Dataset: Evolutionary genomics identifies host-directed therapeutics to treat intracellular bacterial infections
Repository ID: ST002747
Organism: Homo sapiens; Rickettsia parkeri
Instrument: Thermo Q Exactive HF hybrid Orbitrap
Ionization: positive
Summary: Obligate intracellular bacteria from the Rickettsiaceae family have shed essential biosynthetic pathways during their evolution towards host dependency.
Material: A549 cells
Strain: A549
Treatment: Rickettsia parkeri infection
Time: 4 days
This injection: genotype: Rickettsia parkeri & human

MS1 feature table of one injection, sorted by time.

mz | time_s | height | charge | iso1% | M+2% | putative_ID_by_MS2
380.112 | 536 | 2.6e7 | 1 | 15 | 3 |
203.150 | 536 | 2.0e8 | 1 | 9 | - |
204.147 | 536 | 3.1e6 | 1 | 5 | - |
290.134 | 538 | 4.5e6 | 1 | 13 | 2 |
173.021 | 539 | 4.3e6 | 1 | 4 | - |
348.070 | 540 | 2.4e7 | 1 | 10 | 2 |
308.091 | 542 | 3.1e8 | 1 | 11 | 4 |
615.175 | 542 | 7.1e6 | 1 | 24 | 11 |
219.097 | 542 | 3.8e6 | 1 | 9 | - | Gamma-Glutamylalanine, C8H14N2O5 [M+H]+
330.073 | 542 | 3.7e6 | 1 | 12 | - |
179.048 | 542 | 2.8e6 | 1 | 6 | 4 |
741.908 | 543 | 4.7e6 | 2 | 60 | - |
742.159 | 543 | 4.5e6 | 1 | 4 | - |
288.203 | 543 | 3.7e6 | 1 | 14 | - |
77.021 | 543 | 3.6e6 | - | - | - |
741.658 | 543 | 2.9e6 | 1 | 47 | - |
251.069 | 544 | 3.2e6 | 1 | 10 | 8 |
231.098 | 545 | 1.4e7 | 1 | 11 | 1 |
118.065 | 545 | 4.7e6 | - | - | - |
325.043 | 546 | 1.0e7 | 1 | 11 | - |
353.123 | 546 | 7.6e6 | - | - | - |
206.055 | 546 | 5.2e6 | - | - | - |
367.139 | 547 | 5.0e7 | 1 | 10 | - |
170.058 | 547 | 1.1e7 | 1 | 4 | - |
184.073 | 547 | 1.8e9 | 1 | 5 | 1 | C5H15NO4P+
185.071 | 547 | 5.9e6 | - | - | - |
508.109 | 547 | 5.5e6 | - | - | - |
125.000 | 547 | 5.0e6 | - | - | - | C2H6O4P+
86.096 | 547 | 3.4e6 | - | - | - |
98.984 | 548 | 1.8e7 | - | - | - |
196.961 | 548 | 3.6e6 | - | - | - |
260.197 | 549 | 2.9e6 | 1 | 15 | - |
203.150 | 549 | 4.5e7 | 1 | 9 | - |
134.045 | 549 | 2.7e7 | 1 | 5 | 1 | C4H7NO4 [M+H]+
188.176 | 551 | 2.2e7 | 1 | 9 | - | N1-Acetylspermidine, C9H21N3O [M+H]+
206.152 | 551 | 4.8e6 | 2 | 21 | - |
179.128 | 552 | 9.1e6 | 2 | 18 | - |
357.249 | 552 | 6.4e6 | 1 | 19 | 3 |
185.128 | 553 | 9.8e6 | 2 | 20 | - |
369.249 | 553 | 7.3e6 | 1 | 19 | 2 | C18H33N4O4+
285.168 | 556 | 4.0e6 | 2 | 29 | - |
189.160 | 557 | 3.4e7 | 1 | 10 | - | Nepsilon,nepsilon,nepsilon-trimethyllysine, C9H20N2O2 [M+H]+
279.198 | 557 | 7.0e6 | 2 | 27 | - |
274.187 | 557 | 3.4e6 | 1 | 12 | - |
246.181 | 558 | 1.8e7 | 1 | 11 | 1 | C11H24N3O3+
242.642 | 561 | 3.9e6 | 2 | 27 | - |
72.081 | 561 | 6.5e6 | 1 | 4 | - |
89.107 | 561 | 6.5e6 | 1 | 5 | - |
312.179 | 561 | 6.4e6 | 3 | 47 | - |
353.211 | 561 | 4.8e6 | 2 | 38 | - |
249.108 | 562 | 7.6e6 | 1 | 10 | - |
417.270 | 563 | 3.8e6 | 1 | 19 | 4 |
310.113 | 563 | 3.2e6 | 1 | 14 | 3 |
277.103 | 563 | 3.9e6 | 1 | 10 | - | .gamma.-Glutamyl-L-glutamic Acid, C10H16N2O7 [M+H]+
204.087 | 563 | 2.9e6 | 1 | 8 | 5 | C8H14NO5+
220.081 | 563 | 2.8e6 | - | - | - | C8H13NO6 [M+H]+
136.589 | 564 | 3.0e6 | - | - | - |
205.155 | 565 | 3.4e7 | 1 | 9 | 1 | C9H21N2O3+
156.077 | 565 | 5.0e7 | 1 | 7 | - | histidine, C6H9N3O2 [M+H]+
110.071 | 565 | 5.2e6 | 1 | 5 | - | C5H8N3+
306.129 | 565 | 2.7e6 | 1 | 13 | - |
118.065 | 565 | 4.8e6 | - | - | - |
188.115 | 566 | 9.6e6 | 2 | 18 | - |
375.224 | 566 | 3.9e6 | 1 | 19 | 2 | C16H31N4O6+
282.118 | 567 | 4.2e6 | 1 | 12 | - | C10H20NO8+
566.353 | 567 | 2.9e6 | 2 | 65 | - |
132.077 | 568 | 1.1e7 | - | - | - | C4H10N3O2+
182.163 | 569 | 4.8e7 | 1 | 7 | 1 |
181.157 | 569 | 1.1e7 | - | - | - |
191.066 | 569 | 4.3e6 | 1 | 6 | - |
175.119 | 569 | 5.1e7 | 1 | 6 | - | Arginine, C6H14N4O2 [M+H]+
118.065 | 570 | 4.6e6 | - | - | - |
348.177 | 571 | 4.0e6 | 2 | 32 | - |
574.094 | 571 | 7.1e6 | 1 | 20 | 4 |
244.165 | 571 | 4.6e6 | 1 | 12 | - | C11H22N3O3+
184.073 | 574 | 2.3e8 | 1 | 6 | - | C5H15NO4P+
147.113 | 574 | 9.5e7 | 1 | 0 | - |
130.086 | 574 | 2.5e7 | 1 | 5 | - | C6H12NO2+
355.154 | 574 | 2.0e7 | 1 | 15 | 4 |
275.052 | 574 | 1.7e7 | 1 | 7 | 2 |
213.098 | 574 | 1.5e7 | 1 | 9 | - |
155.163 | 574 | 1.2e7 | 1 | 7 | - |
84.081 | 574 | 7.3e6 | 1 | 7 | - | C5H10N+
148.116 | 574 | 6.2e6 | 1 | 7 | - |
276.119 | 574 | 1.1e7 | 1 | 11 | - | C10H18N3O6+
786.164 | 575 | 3.4e6 | 1 | 33 | 8 |
227.114 | 576 | 4.0e6 | 1 | 10 | - | Carnosine, C9H14N4O3 [M+H]+
364.065 | 576 | 3.2e6 | 1 | 12 | - |
133.097 | 577 | 9.7e6 | 1 | 5 | - | C5H13N2O2+
116.071 | 577 | 5.4e6 | 1 | 6 | 80 | C5H10NO2+
246.156 | 578 | 6.0e6 | 1 | 8 | - | C9H20N5O3+
405.716 | 578 | 6.0e6 | 2 | 52 | - |
504.585 | 578 | 4.2e6 | 3 | 77 | - |
261.037 | 579 | 2.6e7 | 1 | 7 | 2 |
278.063 | 579 | 2.5e7 | 1 | 7 | 2 |
98.984 | 579 | 1.3e7 | - | - | - |
444.103 | 579 | 6.2e6 | 1 | 13 | 4 |
116.011 | 579 | 4.8e6 | - | - | - |
521.067 | 579 | 3.7e6 | 1 | 12 | 5 |
180.087 | 579 | 3.3e6 | 1 | 6 | - | C6H14NO5+
293.098 | 580 | 8.1e6 | 1 | 12 | - | EDTA, C10H16N2O8 [M+H]+
413.256 | 580 | 3.9e6 | 2 | 43 | - |
538.588 | 580 | 3.8e6 | 3 | 84 | - |
212.043 | 581 | 7.1e6 | - | - | - | Phosphocreatine, C4H10N3O5P [M+H]+
218.150 | 581 | 4.5e6 | 1 | 11 | - | C9H20N3O3+
399.144 | 583 | 1.7e7 | 1 | 16 | 4 | S-adenosyl-L-methionine, C15H23N6O5S [M]+
118.065 | 583 | 4.6e6 | - | - | - |
248.160 | 585 | 3.2e6 | 1 | 9 | - |
664.116 | 585 | 4.1e7 | 1 | 24 | 6 |
123.055 | 587 | 6.2e6 | - | - | - | Nicotinamide, C6H6N2O [M+H]+
304.161 | 587 | 3.5e6 | 1 | 14 | - |
204.134 | 587 | 7.9e6 | 1 | 8 | - |
232.140 | 587 | 4.3e6 | 1 | 9 | - |
673.139 | 587 | 2.7e6 | 1 | 9 | - |
276.155 | 589 | 1.0e7 | 1 | 12 | 2 | C11H22N3O5+
278.063 | 589 | 2.7e6 | 1 | 7 | - |
335.074 | 590 | 4.2e6 | 1 | 11 | - | C9H20O11P+
560.079 | 591 | 6.7e6 | 1 | 19 | - | C15H24N5O14P2+
223.075 | 592 | 7.4e6 | 1 | 7 | 6 |
234.145 | 592 | 3.7e6 | 1 | 9 | - |
298.187 | 592 | 5.2e6 | 1 | 14 | - |
608.089 | 594 | 2.2e7 | 1 | 20 | 6 |
204.087 | 594 | 1.9e7 | 1 | 9 | 1 | C8H14NO5+
625.115 | 594 | 9.7e6 | 1 | 20 | 5 |
186.076 | 594 | 4.9e6 | 1 | 9 | - |
138.055 | 594 | 3.0e6 | 1 | 10 | - | C7H8NO2+
497.259 | 598 | 4.7e6 | 2 | 48 | - |
428.037 | 598 | 4.6e6 | 1 | 11 | 3 | C10H16N5O10P2+
584.089 | 603 | 2.1e7 | 1 | 18 | 5 | Uridine diphosphate glucose, C15H24N2O17P2 [M+NH4]+
405.009 | 603 | 6.2e6 | 1 | 10 | 3 |
325.160 | 603 | 4.9e6 | 1 | 14 | 2 | C12H25N2O8+
151.035 | 604 | 7.5e6 | - | - | - |
427.095 | 606 | 8.1e6 | 1 | 14 | 8 |
128.019 | 607 | 2.9e6 | - | - | - |
613.159 | 609 | 3.4e7 | 1 | 25 | 11 |
484.116 | 609 | 9.1e6 | 1 | 18 | 8 |
307.083 | 609 | 3.2e6 | 2 | 27 | - |
744.082 | 612 | 4.9e6 | 1 | 28 | 6 |
341.003 | 615 | 6.3e6 | 1 | 7 | 2 | C6H15O12P2+
322.993 | 615 | 3.7e6 | 1 | 5 | - | C6H13O11P2+
598.068 | 616 | 1.4e7 | 1 | 20 | 5 | C15H26N3O18P2+
405.010 | 616 | 2.7e6 | 1 | 11 | 3 |
110.009 | 617 | 4.1e6 | 1 | 4 | 13 |
128.019 | 617 | 3.2e6 | 1 | 4 | 17 |
151.035 | 618 | 1.7e7 | 1 | 11 | - |
118.065 | 618 | 4.8e6 | - | - | - |
125.986 | 629 | 3.2e6 | - | - | - |
167.013 | 632 | 3.1e6 | - | - | - |
125.986 | 636 | 2.9e6 | - | - | - |
118.065 | 637 | 5.0e6 | - | - | - |
125.986 | 637 | 2.9e6 | - | - | - |
118.065 | 647 | 5.0e6 | - | - | - |
123.055 | 651 | 6.0e6 | - | - | - | Nicotinamide, C6H6N2O [M+H]+
118.065 | 653 | 5.0e6 | - | - | - |
118.065 | 659 | 5.0e6 | - | - | - |
146.165 | 671 | 1.2e7 | 1 | 8 | - | spermidine, C7H19N3 [M+H]+
123.055 | 675 | 6.1e6 | - | - | - | Nicotinamide, C6H6N2O [M+H]+
118.065 | 676 | 5.1e6 | - | - | - |
118.065 | 687 | 5.0e6 | - | - | - |
123.055 | 692 | 6.5e6 | - | - | - | Nicotinamide, C6H6N2O [M+H]+
158.027 | 697 | 6.0e6 | - | - | - |
95.049 | 699 | 2.7e6 | - | - | - | C6H7O+
123.055 | 704 | 6.3e6 | - | - | - | Nicotinamide, C6H6N2O [M+H]+
118.065 | 704 | 5.0e6 | - | - | - |
118.065 | 714 | 5.6e6 | - | - | - |
118.065 | 715 | 5.0e6 | - | - | - |
118.065 | 717 | 4.9e6 | - | - | - |
